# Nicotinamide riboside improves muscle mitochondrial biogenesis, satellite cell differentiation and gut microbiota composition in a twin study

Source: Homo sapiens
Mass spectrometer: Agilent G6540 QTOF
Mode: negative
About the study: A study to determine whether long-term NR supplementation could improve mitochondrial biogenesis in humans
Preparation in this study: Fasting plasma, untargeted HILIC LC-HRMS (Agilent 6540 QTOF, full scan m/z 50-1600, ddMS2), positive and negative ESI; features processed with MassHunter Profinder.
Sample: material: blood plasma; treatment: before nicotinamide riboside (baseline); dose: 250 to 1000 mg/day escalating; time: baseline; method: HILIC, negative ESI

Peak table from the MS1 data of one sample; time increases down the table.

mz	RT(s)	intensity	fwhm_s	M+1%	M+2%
420.998	399	1.2e3	16	-	-
548.995	399	1.1e3	15	-	-
631.004	399	1.1e3	13	-	-
226.992	399	1.4e3	34	-	-
474.992	399	1.2e3	21	-	-
259.000	399	1.1e3	17	-	-
530.994	399	1.1e3	28	-	-
604.999	400	1.3e3	42	-	-
354.991	400	1.2e3	26	-	-
424.983	400	1.2e3	17	-	-
568.997	400	1.1e3	39	-	-
494.986	400	1.1e3	4	-	-
544.991	400	1.2e3	12	-	-
362.990	400	1.2e3	18	-	-
619.000	400	1.2e3	53	-	-
498.990	400	1.1e3	6	-	-
464.992	400	1.1e3	18	-	-
348.991	400	1.1e3	5	-	-
376.990	401	1.4e3	33	-	-
572.997	401	1.3e3	46	-	-
434.993	401	1.3e3	8	-	-
292.986	401	1.2e3	13	-	-
879.000	401	1.1e3	31	-	-
624.998	401	1.1e3	15	-	-
336.990	402	1.3e3	31	-	-
400.986	402	1.2e3	6	-	-
522.994	402	1.2e3	26	-	-
576.997	402	1.2e3	48	-	-
526.997	402	1.1e3	23	-	-
298.995	402	1.1e3	11	-	-
514.998	402	1.1e3	28	-	-
512.991	402	1.1e3	8	-	-
592.997	402	1.0e3	59	-	-
584.997	403	1.3e3	31	-	-
342.994	403	1.2e3	5	-	-
769.001	403	1.2e3	43	-	-
637.000	403	1.2e3	24	-	-
550.992	403	1.1e3	18	-	-
406.997	403	1.1e3	13	-	-
488.995	403	1.2e3	20	-	-
